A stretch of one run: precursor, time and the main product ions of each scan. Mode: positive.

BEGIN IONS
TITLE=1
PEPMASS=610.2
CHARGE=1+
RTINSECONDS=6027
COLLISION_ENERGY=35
221.0 7
267.0 24
268.0 14
269.1 16
281.0 14
282.0 8
283.0 8
355.1 95
356.1 99
357.0 100
END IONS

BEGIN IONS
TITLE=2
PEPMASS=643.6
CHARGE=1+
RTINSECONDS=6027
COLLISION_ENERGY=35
335.4 100
336.4 35
540.8 4
566.9 4
583.3 9
597.3 9
612.3 6
625.3 18
626.4 6
643.8 3
END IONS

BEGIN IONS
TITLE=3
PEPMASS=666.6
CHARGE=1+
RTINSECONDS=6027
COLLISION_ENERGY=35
287.1 100
447.7 9
535.2 58
579.3 14
581.1 12
621.4 12
631.1 11
633.4 14
649.3 66
650.2 34
END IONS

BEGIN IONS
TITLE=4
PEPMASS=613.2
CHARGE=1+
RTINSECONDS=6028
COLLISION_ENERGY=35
267.0 15
268.0 16
269.1 16
270.1 9
281.1 7
283.1 11
355.1 37
356.0 65
357.0 100
358.1 74
END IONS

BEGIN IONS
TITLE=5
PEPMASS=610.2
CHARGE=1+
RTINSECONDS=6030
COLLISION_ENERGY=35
221.0 5
251.0 2
267.0 22
281.0 11
284.9 3
355.0 100
371.0 5
415.1 2
577.0 2
591.4 3
END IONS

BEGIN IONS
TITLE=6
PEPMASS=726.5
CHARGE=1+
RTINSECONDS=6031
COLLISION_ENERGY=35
471.4 7
529.4 100
547.6 7
561.3 24
673.4 43
690.2 7
691.3 31
694.9 14
707.5 18
708.5 17
END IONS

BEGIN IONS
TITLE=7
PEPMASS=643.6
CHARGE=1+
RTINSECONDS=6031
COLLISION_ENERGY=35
308.3 6
309.4 8
333.4 5
335.4 100
336.4 36
337.3 7
583.3 6
597.5 8
625.4 20
626.0 9
END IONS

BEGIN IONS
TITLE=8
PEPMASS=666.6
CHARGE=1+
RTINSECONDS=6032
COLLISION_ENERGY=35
287.0 100
389.3 16
417.4 14
535.1 66
593.6 13
596.9 16
631.6 13
635.1 12
649.4 76
650.3 18
END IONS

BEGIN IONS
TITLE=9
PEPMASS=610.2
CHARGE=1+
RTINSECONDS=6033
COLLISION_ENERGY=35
221.0 6
251.0 2
267.1 18
281.0 10
285.0 2
355.0 100
371.0 5
576.8 2
591.3 2
592.6 2
END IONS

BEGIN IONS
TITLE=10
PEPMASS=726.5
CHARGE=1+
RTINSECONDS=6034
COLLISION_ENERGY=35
529.5 100
547.2 14
561.5 16
673.4 54
680.3 18
690.8 31
691.4 24
694.6 12
707.5 20
708.5 24
END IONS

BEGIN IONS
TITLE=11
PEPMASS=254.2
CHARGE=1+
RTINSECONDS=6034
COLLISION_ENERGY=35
82.9 9
142.9 9
157.0 11
170.1 8
171.2 15
184.2 9
185.1 15
199.1 22
212.1 14
213.2 100
END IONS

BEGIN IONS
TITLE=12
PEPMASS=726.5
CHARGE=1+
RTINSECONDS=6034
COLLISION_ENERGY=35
529.5 92
530.5 100
653.4 25
673.4 47
674.5 36
691.2 61
692.0 45
695.3 34
708.4 63
709.5 63
END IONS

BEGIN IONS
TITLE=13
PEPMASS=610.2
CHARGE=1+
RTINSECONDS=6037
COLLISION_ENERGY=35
221.0 5
251.0 2
267.0 20
281.1 10
284.9 3
355.0 100
370.9 5
415.1 2
576.9 3
592.6 1
END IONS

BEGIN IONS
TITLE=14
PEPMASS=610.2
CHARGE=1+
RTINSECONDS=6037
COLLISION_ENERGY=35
221.1 7
267.0 21
268.0 10
281.1 10
282.1 5
355.1 100
356.0 82
371.0 4
577.7 4
593.5 3
END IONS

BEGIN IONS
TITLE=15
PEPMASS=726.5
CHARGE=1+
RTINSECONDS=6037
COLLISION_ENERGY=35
529.5 100
547.0 15
561.4 16
581.9 6
647.6 10
673.4 31
681.5 6
690.9 32
707.5 34
708.5 21
END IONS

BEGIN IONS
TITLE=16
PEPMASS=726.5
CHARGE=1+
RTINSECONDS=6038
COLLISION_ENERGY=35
529.3 48
530.3 100
653.5 22
673.1 17
681.4 21
691.1 29
695.4 28
707.4 21
708.6 50
709.6 80
END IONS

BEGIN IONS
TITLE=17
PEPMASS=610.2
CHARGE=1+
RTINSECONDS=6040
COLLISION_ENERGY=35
221.0 7
267.0 24
268.0 15
281.0 10
282.0 9
355.0 98
356.0 100
371.0 5
372.0 4
578.0 4
END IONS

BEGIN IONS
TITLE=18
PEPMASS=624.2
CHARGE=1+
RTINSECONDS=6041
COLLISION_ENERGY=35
281.2 9
289.2 10
355.0 62
371.0 20
549.4 12
553.3 16
563.5 12
592.0 16
605.4 100
606.5 42
END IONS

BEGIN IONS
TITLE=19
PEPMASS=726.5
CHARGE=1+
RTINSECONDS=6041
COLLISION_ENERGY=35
391.3 23
529.5 54
530.4 53
670.5 16
673.4 21
691.0 29
692.1 22
707.9 25
708.9 21
709.6 100
END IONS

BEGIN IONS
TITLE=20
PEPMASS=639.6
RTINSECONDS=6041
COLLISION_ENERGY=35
369.3 14
371.3 19
389.3 64
407.0 30
565.3 5
596.4 9
597.4 73
607.4 16
611.5 48
621.3 100
END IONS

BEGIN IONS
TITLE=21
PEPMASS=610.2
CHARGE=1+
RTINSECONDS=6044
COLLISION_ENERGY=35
221.1 5
267.0 19
268.0 7
281.1 10
282.1 4
355.1 100
356.1 48
371.0 4
372.0 2
592.6 2
END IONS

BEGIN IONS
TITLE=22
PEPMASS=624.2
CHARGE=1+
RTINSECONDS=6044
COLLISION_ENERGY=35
355.1 84
401.2 13
549.3 19
563.3 22
567.4 12
578.3 12
591.1 17
595.3 12
605.3 100
606.3 32
END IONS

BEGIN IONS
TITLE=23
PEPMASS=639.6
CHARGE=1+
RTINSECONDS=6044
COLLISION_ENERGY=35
369.3 6
371.2 18
389.3 47
407.0 25
596.4 20
597.3 100
607.3 25
611.5 43
620.8 18
621.5 74
END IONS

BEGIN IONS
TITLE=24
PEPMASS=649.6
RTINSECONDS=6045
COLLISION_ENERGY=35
245.3 19
263.3 15
311.3 10
367.3 26
369.2 31
575.6 100
593.3 41
613.5 12
631.5 39
632.6 9
END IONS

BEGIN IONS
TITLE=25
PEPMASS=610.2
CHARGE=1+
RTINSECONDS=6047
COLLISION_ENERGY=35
221.1 7
267.0 24
268.0 10
269.1 18
281.0 12
282.1 6
283.1 7
355.1 90
356.1 78
357.0 100
END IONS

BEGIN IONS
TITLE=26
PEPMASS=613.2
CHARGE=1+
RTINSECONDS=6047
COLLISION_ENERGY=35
267.0 14
268.0 19
269.0 15
270.0 10
283.1 11
355.1 41
356.0 68
357.0 100
358.1 81
595.5 14
END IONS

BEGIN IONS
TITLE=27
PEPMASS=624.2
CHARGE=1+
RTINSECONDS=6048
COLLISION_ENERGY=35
267.1 13
355.1 68
553.2 12
563.4 23
567.4 12
579.1 18
587.4 10
589.3 11
605.4 100
606.3 43
END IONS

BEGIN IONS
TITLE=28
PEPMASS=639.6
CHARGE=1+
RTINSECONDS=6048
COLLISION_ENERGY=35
369.3 10
371.2 12
388.8 10
389.4 36
406.8 25
596.2 7
597.3 100
607.3 27
611.5 47
621.4 91
END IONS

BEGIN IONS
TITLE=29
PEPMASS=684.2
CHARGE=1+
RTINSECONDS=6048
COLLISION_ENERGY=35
267.0 7
281.1 3
325.1 6
341.1 50
355.2 18
358.5 5
429.1 100
625.5 9
665.4 5
666.6 3
END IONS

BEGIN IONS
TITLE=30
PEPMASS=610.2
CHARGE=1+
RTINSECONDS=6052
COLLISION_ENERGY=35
221.0 6
267.0 27
268.0 12
269.0 17
281.0 13
282.1 7
283.1 10
355.1 90
356.1 94
357.1 100
END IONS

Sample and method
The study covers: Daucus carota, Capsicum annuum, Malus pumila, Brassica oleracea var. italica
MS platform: LTQ-FT (Thermo Fisher Scientific)
Sample: organism: Capsicum annuum; tissue: fruit; isolate: KDRI2022_SE62_KP008
Dataset: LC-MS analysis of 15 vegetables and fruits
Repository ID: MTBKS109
